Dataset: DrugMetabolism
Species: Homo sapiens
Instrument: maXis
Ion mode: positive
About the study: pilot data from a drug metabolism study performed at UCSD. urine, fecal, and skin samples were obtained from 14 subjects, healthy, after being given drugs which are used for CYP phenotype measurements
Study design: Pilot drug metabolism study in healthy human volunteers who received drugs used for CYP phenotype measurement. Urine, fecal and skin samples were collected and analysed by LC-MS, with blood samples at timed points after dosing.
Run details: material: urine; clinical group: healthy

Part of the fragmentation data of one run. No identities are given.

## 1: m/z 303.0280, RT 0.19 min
200.971:179
214.915:131
218.983:189
219.985:124
220.979:98
233.008:267
242.998:136
261.004:999
262.011:222
263.005:204

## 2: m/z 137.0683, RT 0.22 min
79.038:22
94.066:11
137.068:999

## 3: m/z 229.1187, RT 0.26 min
114.070:195
115.061:132
116.065:125
118.056:70
132.036:75
132.064:255
140.969:62
160.041:60
181.944:62
229.118:999

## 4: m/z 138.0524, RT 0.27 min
79.016:49
111.040:72
138.051:999

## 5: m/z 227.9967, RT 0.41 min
116.066:322
142.085:435
158.948:403
163.940:548
177.957:419
181.069:822
185.017:370
185.063:999
186.957:628
204.961:500

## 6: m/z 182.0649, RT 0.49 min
125.992:73
131.966:76
140.947:65
141.956:87
145.962:104
151.058:59
159.968:169
167.044:104
168.067:104
182.069:999

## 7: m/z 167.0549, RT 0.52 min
84.075:61
84.955:55
124.047:92
125.986:79
142.058:55
143.996:118
150.032:102
151.047:67
162.001:49
167.054:999

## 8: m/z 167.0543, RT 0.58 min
84.955:133
102.968:78
109.062:102
124.048:75
140.924:119
143.996:92
149.089:54
162.001:82
167.056:999

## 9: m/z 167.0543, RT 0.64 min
84.961:9
90.942:11
103.049:12
107.046:17
110.032:48
120.077:589
121.079:74
122.064:11
149.054:16
167.055:999

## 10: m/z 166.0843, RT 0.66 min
84.956:52
87.041:43
110.030:48
120.076:999
131.049:26
132.051:27
149.056:73
152.071:29
161.996:32
166.085:599

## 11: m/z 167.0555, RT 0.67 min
84.957:65
103.049:36
110.032:77
120.079:732
121.085:54
131.046:24
143.999:57
162.987:26
163.025:31
167.056:999

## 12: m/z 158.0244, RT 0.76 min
97.002:61
106.989:162
125.000:155
128.945:97
134.019:72
134.968:63
140.072:61
142.984:79
146.957:58
158.025:999

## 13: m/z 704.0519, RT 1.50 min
132.043:27
145.047:39
318.847:30
383.914:42
439.864:28
580.907:32
644.013:999
645.007:114
646.006:43
648.849:31

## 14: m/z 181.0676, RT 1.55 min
84.960:48
106.021:44
124.047:135
125.962:50
135.053:206
142.057:46
149.052:61
163.064:61
163.108:57
181.068:999

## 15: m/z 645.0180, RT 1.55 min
90.976:223
287.708:572
417.855:242
422.785:223
481.784:213
484.780:213
495.786:213
538.819:233
604.006:233
645.012:999

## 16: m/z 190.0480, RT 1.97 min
144.983:61
146.055:213
148.978:77
162.028:45
162.051:286
167.974:68
171.108:66
172.037:54
190.047:999

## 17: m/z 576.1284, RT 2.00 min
180.063:83
210.046:90
224.032:83
254.034:110
327.107:75
397.073:533
398.069:75
415.081:999
416.086:148
517.018:92

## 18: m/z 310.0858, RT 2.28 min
84.038:54
130.046:238
166.018:39
181.042:999
182.048:90
183.037:52
199.028:45
281.001:115
304.014:35
310.086:184

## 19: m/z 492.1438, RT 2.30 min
182.063:88
267.097:16
283.133:57
304.012:16
316.110:393
317.118:61
318.110:68
337.101:46
489.057:22
492.144:999

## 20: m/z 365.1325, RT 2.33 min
169.114:404
181.107:999
221.915:404
243.095:468
263.133:766
271.924:808
284.143:468
295.077:340
313.123:425
342.860:404

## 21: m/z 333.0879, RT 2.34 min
102.047:92
102.940:89
129.039:79
149.058:999
173.073:92
179.049:79
236.970:102
243.032:105
325.112:148
327.118:224

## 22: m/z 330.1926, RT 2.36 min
149.058:337
151.093:224
154.083:999
155.085:251
180.045:219
198.062:550
238.105:219
283.128:289
301.082:187
330.190:449

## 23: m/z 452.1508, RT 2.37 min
149.081:44
152.086:88
165.093:54
285.142:319
286.150:42
299.160:82
300.165:594
301.165:76
331.131:207
452.150:999

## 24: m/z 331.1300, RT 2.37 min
149.055:260
151.062:70
154.081:166
162.074:77
198.056:169
249.131:70
268.126:82
283.130:115
315.106:122
331.128:999

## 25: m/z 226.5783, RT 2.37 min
120.080:183
121.014:175
122.022:109
136.073:93
150.088:182
152.086:157
166.066:999
168.099:148
181.035:179
182.048:400

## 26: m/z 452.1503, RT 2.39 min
149.079:105
152.087:242
257.150:72
285.143:303
299.157:110
300.165:740
301.161:56
331.129:213
367.006:72
452.154:999

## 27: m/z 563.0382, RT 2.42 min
95.043:49
252.018:49
272.806:49
293.013:999
294.016:293
295.016:103
296.028:60
319.951:56
495.973:49
499.521:49

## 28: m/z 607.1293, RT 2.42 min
272.036:74
293.019:195
337.050:62
337.104:999
338.112:419
339.119:67
356.059:83
484.012:69
497.443:95
548.889:81

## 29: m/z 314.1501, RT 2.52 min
149.059:129
150.062:20
242.002:11
250.931:17
254.943:11
272.929:16
273.044:12
284.100:21
299.116:32
314.150:999

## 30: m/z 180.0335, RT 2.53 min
122.057:69
136.071:46
139.061:33
150.054:132
152.070:30
163.061:40
165.011:376
166.005:35
168.064:174
180.033:999
